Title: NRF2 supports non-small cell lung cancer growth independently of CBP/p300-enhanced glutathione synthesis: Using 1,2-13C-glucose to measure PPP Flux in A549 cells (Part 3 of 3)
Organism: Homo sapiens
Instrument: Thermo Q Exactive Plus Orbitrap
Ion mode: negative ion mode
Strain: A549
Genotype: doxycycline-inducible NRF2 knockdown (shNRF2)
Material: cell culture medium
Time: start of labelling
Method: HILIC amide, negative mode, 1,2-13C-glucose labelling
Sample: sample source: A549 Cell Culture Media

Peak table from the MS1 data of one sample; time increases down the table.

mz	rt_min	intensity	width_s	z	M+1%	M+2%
201.037	3.00	7.7e4	8	-	-	-
129.018	3.00	1.1e5	2	-	-	-
135.970	3.01	7.1e5	11	-	-	-
248.846	3.01	2.4e5	5	-	-	-
125.899	3.01	1.5e5	2	-	-	-
140.985	3.02	3.8e5	22	-	-	-
171.027	3.02	3.1e5	9	-	-	-
112.985	3.02	4.0e5	1	-	-	-
141.021	3.02	7.2e4	3	-	-	-
159.058	3.02	4.7e5	2	-	-	-
247.013	3.02	9.6e4	6	-	-	-
90.026	3.03	3.4e5	12	-	-	-
262.989	3.03	9.9e4	5	-	-	-
202.997	3.03	8.1e4	5	-	-	-
239.201	3.03	7.9e4	17	-	-	-
249.102	3.03	2.0e5	3	-	-	-
136.990	3.03	2.0e5	54	-	-	-
171.946	3.03	1.6e5	11	-	-	-
190.883	3.03	1.3e5	47	-	-	-
248.952	3.04	7.1e4	5	-	-	-
116.933	3.05	2.4e5	2	-	-	-
249.097	3.05	1.6e5	2	-	-	-
146.907	3.05	2.1e5	8	-	-	-
144.065	3.05	1.4e5	2	-	-	-
248.847	3.06	2.4e5	4	-	-	-
187.009	3.06	1.3e5	16	-	-	-
129.018	3.06	7.5e4	4	-	-	-
125.899	3.07	1.5e5	5	-	-	-
267.233	3.07	7.3e4	20	-	-	-
121.040	3.07	2.2e5	2	-	-	-
116.933	3.07	2.2e5	2	-	-	-
116.971	3.07	1.5e5	3	-	-	-
140.962	3.07	7.7e4	9	-	-	-
117.927	3.09	7.1e5	24	-	-	-
102.018	3.09	8.1e4	3	-	-	-
243.062	3.10	1.6e5	3	-	-	-
217.011	3.10	1.4e5	7	-	-	-
273.883	3.10	1.2e5	9	-	-	-
341.084	3.10	9.5e4	4	-	-	-
160.910	3.10	1.5e6	79	-	-	-
249.100	3.10	2.4e5	8	-	-	-
88.003	3.10	2.2e5	2	-	-	-
125.899	3.10	1.5e5	3	-	-	-
201.113	3.10	1.1e5	3	-	-	-
141.070	3.10	7.3e4	7	-	-	-
114.935	3.11	4.4e5	2	-	-	-
134.046	3.11	2.0e5	32	-	-	-
142.974	3.11	1.5e5	58	-	-	-
151.060	3.11	1.1e5	3	-	-	-
148.905	3.11	8.9e4	14	-	-	-
216.030	3.12	1.1e5	4	-	-	-
164.071	3.13	1.1e6	6	-	-	-
139.025	3.13	1.2e5	2	-	-	-
182.031	3.13	1.5e6	2	1	7	-
146.045	3.13	7.2e4	2	-	-	-
171.065	3.14	4.0e5	2	-	-	-
128.034	3.14	2.2e5	3	-	-	-
127.075	3.14	9.6e4	4	-	-	-
125.899	3.14	1.3e5	2	-	-	-
283.078	3.14	8.2e4	3	-	-	-
165.074	3.15	1.4e5	5	-	-	-
200.986	3.15	7.9e4	3	-	-	-
96.968	3.15	1.4e5	5	-	-	-
187.097	3.16	1.7e5	3	-	-	-
233.924	3.16	7.5e4	3	-	-	-
116.933	3.16	2.1e5	6	-	-	-
127.025	3.16	8.6e4	3	-	-	-
302.055	3.17	1.5e5	39	-	-	-
173.045	3.17	1.4e5	3	-	-	-
200.056	3.17	1.2e5	2	-	-	-
129.018	3.17	9.5e4	7	-	-	-
87.019	3.17	9.1e4	10	-	-	-
212.090	3.18	2.6e5	5	-	-	-
125.899	3.18	1.7e5	4	-	-	-
152.045	3.18	7.9e4	7	-	-	-
61.019	3.18	1.6e5	2	-	-	-
200.023	3.18	1.1e5	7	-	-	-
112.954	3.18	2.5e5	42	-	-	-
95.951	3.19	2.7e5	59	-	-	-
122.035	3.19	8.5e4	9	-	-	-
61.001	3.19	6.9e4	8	-	-	-
61.019	3.20	1.6e5	2	-	-	-
116.971	3.20	1.0e5	3	-	-	-
141.021	3.21	8.1e4	2	-	-	-
141.010	3.21	7.0e4	2	-	-	-
249.103	3.22	1.6e5	2	-	-	-
339.327	3.22	7.1e4	10	-	-	-
404.077	3.23	1.8e5	3	-	-	-
196.903	3.23	1.0e5	13	-	-	-
128.034	3.23	1.2e6	3	1	4	-
295.920	3.23	7.3e4	19	-	-	-
135.970	3.23	5.9e5	6	-	-	-
201.534	3.23	2.0e5	2	-	-	-
125.899	3.23	1.7e5	6	-	-	-
141.010	3.23	7.7e4	5	-	-	-
117.927	3.25	7.8e5	9	-	-	-
114.935	3.25	4.8e5	13	-	-	-
248.846	3.25	2.2e5	11	-	-	-
295.264	3.25	7.0e4	13	-	-	-
370.080	3.25	9.1e4	2	-	-	-
140.962	3.25	8.6e4	7	-	-	-
304.053	3.25	8.3e4	4	-	-	-
121.040	3.26	2.2e5	6	-	-	-
89.940	3.26	8.6e4	4	-	-	-
219.977	3.26	6.9e4	7	-	-	-
91.029	3.26	5.9e5	5	-	-	-
113.023	3.27	2.1e5	7	-	-	-
237.950	3.27	1.6e5	20	-	-	-
288.076	3.27	1.2e5	6	-	-	-
241.181	3.27	9.5e4	9	-	-	-
179.055	3.27	5.8e5	6	1	8	-
116.933	3.27	2.2e5	3	-	-	-
243.055	3.27	1.8e5	6	-	-	-
124.983	3.27	1.1e5	12	-	-	-
217.029	3.28	6.6e5	6	-	-	-
121.040	3.28	3.2e5	2	-	-	-
143.034	3.28	1.1e5	7	-	-	-
173.117	3.28	8.8e4	18	-	-	-
131.034	3.29	8.5e5	2	-	-	-
125.899	3.29	1.8e5	3	-	-	-
141.071	3.29	8.9e4	3	-	-	-
216.036	3.29	1.3e5	6	-	-	-
269.088	3.29	7.3e4	6	-	-	-
313.931	3.30	7.1e5	42	-	-	-
161.045	3.30	1.2e5	6	-	-	-
158.988	3.30	1.2e5	19	-	-	-
125.899	3.31	1.9e5	2	-	-	-
103.002	3.31	1.2e5	3	-	-	-
141.010	3.31	8.9e4	3	-	-	-
200.986	3.31	8.4e4	2	-	-	-
216.900	3.31	6.9e4	10	-	-	-
116.971	3.31	1.1e5	5	-	-	-
255.196	3.31	9.8e4	3	-	-	-
314.980	3.31	8.1e4	33	-	-	-
160.061	3.31	6.9e4	3	-	-	-
171.065	3.32	4.3e5	6	1	12	-
75.007	3.32	3.0e5	9	-	-	-
325.311	3.32	8.5e4	7	-	-	-
61.019	3.32	1.9e5	5	-	-	-
116.034	3.32	9.4e4	12	-	-	-
137.034	3.33	2.2e5	12	-	-	-
121.040	3.33	4.3e5	2	-	-	-
132.867	3.33	1.9e5	11	-	-	-
125.899	3.33	1.6e5	2	-	-	-
251.074	3.34	8.8e4	12	-	-	-
110.023	3.34	7.3e4	2	-	-	-
142.050	3.34	7.0e4	7	-	-	-
141.055	3.34	7.3e4	4	-	-	-
170.990	3.35	1.3e5	2	-	-	-
449.063	3.35	7.2e4	6	-	-	-
248.843	3.35	1.8e5	4	-	-	-
192.911	3.35	1.6e5	31	-	-	-
217.012	3.36	1.3e5	4	-	-	-
121.039	3.37	5.6e5	2	-	-	-
125.899	3.37	1.8e5	2	-	-	-
360.977	3.37	7.8e4	23	-	-	-
187.097	3.37	6.0e5	3	1	11	-
167.877	3.37	4.5e5	129	-	-	-
203.022	3.37	2.3e5	57	-	-	-
312.023	3.37	9.4e4	10	-	-	-
117.927	3.38	9.2e5	9	-	-	-
236.953	3.38	5.3e5	45	-	-	-
195.905	3.38	4.1e5	36	1	11	-
256.961	3.38	1.4e5	20	-	-	-
434.071	3.38	9.5e4	6	-	-	-
350.860	3.38	9.1e4	4	-	-	-
401.078	3.38	7.0e4	6	-	-	-
121.040	3.38	6.7e5	1	-	-	-
135.944	3.38	1.3e5	20	-	-	-
311.020	3.39	5.2e5	11	-	-	-
129.091	3.39	2.1e5	64	-	-	-
248.849	3.39	1.6e5	2	-	-	-
140.963	3.39	8.7e4	2	-	-	-
292.891	3.39	7.7e4	7	-	-	-
220.995	3.40	3.5e5	67	-	-	-
181.047	3.40	9.7e4	2	-	-	-
408.067	3.40	9.7e4	7	2	59	-
359.015	3.40	7.8e4	14	-	-	-
315.928	3.40	1.2e5	14	-	-	-
216.994	3.40	8.5e4	14	-	-	-
217.106	3.40	8.0e4	12	-	-	-
116.971	3.41	1.1e5	4	-	-	-
121.040	3.41	6.6e5	1	1	11	-
272.883	3.41	4.1e5	36	-	-	-
224.027	3.41	1.2e5	12	-	-	-
448.079	3.41	7.6e4	7	-	-	-
197.993	3.41	7.0e4	34	-	-	-
148.043	3.42	2.9e5	6	-	-	-
355.978	3.42	8.8e4	11	-	-	-
433.068	3.42	3.2e5	7	-	-	-
117.927	3.43	8.1e5	2	-	-	-
121.040	3.43	6.8e5	2	-	-	-
310.902	3.43	8.2e4	22	-	-	-
155.070	3.43	8.0e4	12	-	-	-
91.029	3.43	5.4e5	7	-	-	-
116.933	3.43	2.3e5	3	-	-	-
274.880	3.43	7.4e4	6	-	-	-
314.930	3.44	1.9e5	32	-	-	-
141.010	3.44	1.2e5	7	-	-	-
124.006	3.44	5.2e5	2	-	-	-
216.030	3.44	2.1e5	6	-	-	-
292.946	3.44	1.4e5	5	-	-	-
158.938	3.45	1.1e6	55	-	-	-
187.097	3.45	3.2e5	2	-	-	-
347.044	3.45	1.6e5	7	-	-	-
218.999	3.45	1.3e5	41	-	-	-
148.969	3.45	1.3e5	8	-	-	-
391.908	3.45	1.0e5	9	-	-	-
147.962	3.45	7.0e4	10	-	-	-
89.023	3.45	1.1e6	1	-	-	-
125.899	3.45	2.3e5	5	-	-	-
60.019	3.46	2.4e5	3	-	-	-
203.990	3.46	9.2e4	4	-	-	-
169.874	3.46	1.2e5	28	-	-	-
105.988	3.46	1.0e5	4	-	-	-
216.899	3.46	8.7e4	13	-	-	-
112.998	3.46	7.8e4	3	-	-	-
95.979	3.47	7.5e4	10	-	-	-
116.933	3.47	2.6e5	2	-	-	-
117.018	3.48	5.7e5	11	-	-	-
125.899	3.48	2.1e5	2	-	-	-
82.028	3.48	1.9e5	95	-	-	-
249.104	3.48	1.3e5	3	-	-	-
141.071	3.48	1.2e5	3	-	-	-
115.030	3.48	1.5e6	2	-	-	-
123.901	3.48	5.9e5	37	-	-	-
347.545	3.48	1.2e5	4	-	-	-
217.011	3.49	1.4e5	2	-	-	-
75.007	3.49	2.8e5	31	-	-	-
116.933	3.49	2.6e5	2	-	-	-
85.003	3.49	1.1e5	6	-	-	-
187.133	3.49	7.1e4	19	-	-	-
141.011	3.49	1.1e5	2	-	-	-
95.980	3.49	9.3e4	3	-	-	-
116.070	3.50	1.4e6	2	-	-	-
257.079	3.50	7.6e4	6	-	-	-
141.069	3.50	1.5e5	9	-	-	-
395.049	3.50	1.5e5	6	-	-	-
61.032	3.50	7.3e4	14	-	-	-
244.179	3.50	7.2e4	4	-	-	-
197.118	3.50	7.1e4	5	-	-	-
201.025	3.51	1.4e6	68	-	-	-
298.142	3.51	1.1e5	5	-	-	-
183.102	3.51	8.7e4	7	-	-	-
216.035	3.51	7.0e4	6	-	-	-
244.048	3.51	6.9e4	2	-	-	-
169.877	3.51	3.8e5	97	-	-	-
184.009	3.51	1.9e5	21	-	-	-
263.985	3.51	7.4e4	5	-	-	-
181.070	3.52	3.6e5	5	-	-	-
217.012	3.52	1.3e5	2	-	-	-
221.070	3.52	1.2e5	7	-	-	-
61.025	3.52	1.1e5	6	-	-	-
126.055	3.52	9.1e4	9	-	-	-
130.930	3.52	9.0e4	6	-	-	-
116.070	3.52	1.5e6	4	1	6	-
101.023	3.52	9.7e5	4	1	14	-
374.992	3.52	3.3e5	33	-	-	-
244.068	3.52	1.1e5	5	-	-	-
244.045	3.52	9.5e4	5	-	-	-
125.899	3.53	2.6e5	6	-	-	-
220.039	3.53	2.2e5	6	-	-	-
63.991	3.53	2.2e5	13	-	-	-
85.028	3.53	1.3e5	36	-	-	-
271.094	3.53	1.1e5	6	-	-	-
323.087	3.53	8.7e4	3	-	-	-
198.074	3.53	7.3e4	4	-	-	-
146.044	3.53	6.9e4	4	-	-	-
126.904	3.53	1.6e5	32	-	-	-
62.984	3.53	1.3e5	11	-	-	-
100.003	3.53	1.2e5	20	-	-	-
219.044	3.53	1.1e5	6	-	-	-
242.051	3.54	1.1e6	6	1	9	-
182.065	3.54	4.9e5	6	-	-	-
140.962	3.54	2.1e5	11	-	-	-
183.066	3.54	1.9e5	5	-	-	-
174.992	3.54	1.9e5	68	-	-	-
248.847	3.54	1.8e5	7	-	-	-
219.043	3.54	1.1e5	5	-	-	-
269.212	3.54	1.0e5	10	-	-	-
128.003	3.54	1.0e5	10	-	-	-
122.035	3.54	7.6e4	6	-	-	-
295.085	3.54	7.0e4	5	-	-	-
215.032	3.54	8.4e5	6	-	-	-
114.027	3.54	2.2e5	6	-	-	-
161.045	3.54	1.9e5	7	-	-	-
428.045	3.54	8.0e4	4	-	-	-
114.055	3.54	7.7e5	2	-	-	-
224.068	3.54	4.8e5	5	-	-	-
132.037	3.54	2.2e5	5	-	-	-
151.051	3.54	2.1e5	4	-	-	-
87.035	3.54	1.8e5	5	-	-	-
370.122	3.54	1.5e5	2	-	-	-
83.013	3.54	7.5e4	2	-	-	-
88.011	3.54	6.9e4	5	-	-	-
371.119	3.55	7.2e5	2	1	11	-
61.019	3.55	4.0e5	2	-	-	-
86.032	3.55	2.7e5	4	-	-	-
240.100	3.55	2.0e5	3	-	-	-
105.018	3.55	1.8e5	4	-	-	-
152.046	3.55	9.4e4	7	-	-	-
101.023	3.55	1.2e6	3	-	-	-
73.019	3.55	1.1e6	5	-	-	-
71.013	3.55	1.0e6	6	-	-	-
117.018	3.55	8.3e5	12	1	11	-
103.030	3.55	8.0e5	6	-	-	-
133.041	3.55	4.4e5	6	-	-	-
87.007	3.55	3.4e5	8	-	-	-
223.073	3.55	1.8e5	7	-	-	-
369.112	3.55	1.5e5	2	-	-	-
92.042	3.55	9.8e4	6	-	-	-
185.045	3.55	9.3e4	8	-	-	-
195.041	3.55	6.9e4	7	-	-	-
145.041	3.56	1.5e6	6	-	-	-
179.055	3.56	8.7e5	6	-	-	-
227.068	3.56	3.7e5	6	-	-	-
113.023	3.56	3.2e5	6	-	-	-
97.019	3.56	2.7e5	4	-	-	-
280.988	3.56	2.4e5	6	-	-	-
150.048	3.56	2.2e5	4	-	-	-
239.077	3.56	1.8e5	4	-	-	-
185.093	3.56	1.6e5	6	-	-	-
143.034	3.56	1.5e5	6	-	-	-
327.057	3.56	1.5e5	6	-	-	-
117.048	3.56	1.4e5	5	-	-	-
72.016	3.56	1.3e5	5	-	-	-
93.048	3.56	1.1e5	3	-	-	-
376.156	3.56	1.0e5	2	-	-	-
74.031	3.56	6.9e4	6	-	-	-
72.992	3.56	2.1e5	7	-	-	-
255.063	3.56	1.6e5	2	-	-	-
105.018	3.56	1.6e5	6	-	-	-
116.042	3.56	1.1e5	7	-	-	-
291.007	3.56	7.4e4	11	-	-	-
141.029	3.56	7.1e4	8	-	-	-
113.060	3.56	7.1e4	2	-	-	-
249.095	3.57	1.4e6	7	1	8	-
186.099	3.57	8.6e5	6	1	8	-
124.065	3.57	2.7e5	6	-	-	-
159.938	3.57	1.8e5	31	-	-	-
248.089	3.57	1.6e5	6	-	-	-
114.018	3.57	1.5e5	6	-	-	-
60.014	3.57	1.1e5	5	-	-	-
95.980	3.57	1.0e5	4	-	-	-
157.544	3.57	9.8e4	5	-	-	-
222.076	3.57	1.2e6	6	1	10	30
218.006	3.57	9.7e5	68	-	-	-
135.970	3.57	5.4e5	13	-	-	-
246.121	3.57	2.2e5	6	-	-	-
263.985	3.57	9.8e4	3	-	-	-
346.260	3.57	9.0e4	6	-	-	-
173.117	3.57	7.8e4	6	-	-	-
347.545	3.57	7.7e4	3	-	-	-
223.067	3.57	7.6e4	4	-	-	-
141.070	3.58	2.2e5	3	-	-	-
149.044	3.58	1.1e5	4	-	-	-
130.086	3.58	4.1e5	8	-	-	-
116.933	3.58	2.5e5	5	-	-	-
167.082	3.58	8.1e4	7	-	-	-
112.984	3.59	4.5e5	33	-	-	-
125.899	3.59	2.7e5	4	-	-	-
118.926	3.59	2.4e5	55	-	-	-
193.013	3.59	8.4e4	12	-	-	-
222.968	3.59	7.3e4	14	-	-	-
137.026	3.59	7.0e4	11	-	-	-
115.039	3.59	6.2e5	66	-	-	-
201.534	3.59	3.8e5	5	2	36	-
140.963	3.60	1.9e5	3	-	-	-
343.065	3.60	1.2e5	4	-	-	-
183.102	3.60	8.9e4	3	-	-	-
208.934	3.60	5.9e5	17	-	-	-
232.924	3.60	4.4e5	17	-	-	-
141.010	3.60	2.2e5	7	-	-	-
141.011	3.60	1.9e5	4	-	-	-
366.993	3.60	8.1e4	14	-	-	-
171.065	3.61	5.7e5	4	-	-	-
404.077	3.61	3.3e5	5	1	27	-
210.931	3.61	2.7e5	14	-	-	-
116.933	3.61	2.7e5	2	-	-	-
173.081	3.61	2.6e5	6	-	-	-
171.873	3.61	1.8e5	30	-	-	-
202.025	3.61	1.8e5	39	-	-	-
432.084	3.61	1.7e5	7	1	26	-
284.990	3.61	1.7e5	7	-	-	-
283.028	3.61	1.1e5	10	-	-	-
216.992	3.61	1.1e5	19	-	-	-
217.106	3.61	1.1e5	9	-	-	-
143.990	3.62	2.4e5	15	-	-	-
125.899	3.62	2.1e5	4	-	-	-
217.011	3.62	1.7e5	3	-	-	-
152.999	3.62	8.7e4	3	-	-	-
141.029	3.62	8.6e4	4	-	-	-
129.055	3.62	4.6e5	95	1	12	-
141.022	3.62	2.4e5	46	-	-	-
121.039	3.62	1.1e5	2	-	-	-
162.939	3.62	8.6e4	16	-	-	-
170.045	3.62	8.1e4	6	-	-	-
172.069	3.62	7.0e4	4	-	-	-
142.019	3.62	1.4e6	24	-	-	-
342.062	3.62	6.9e5	4	-	-	-
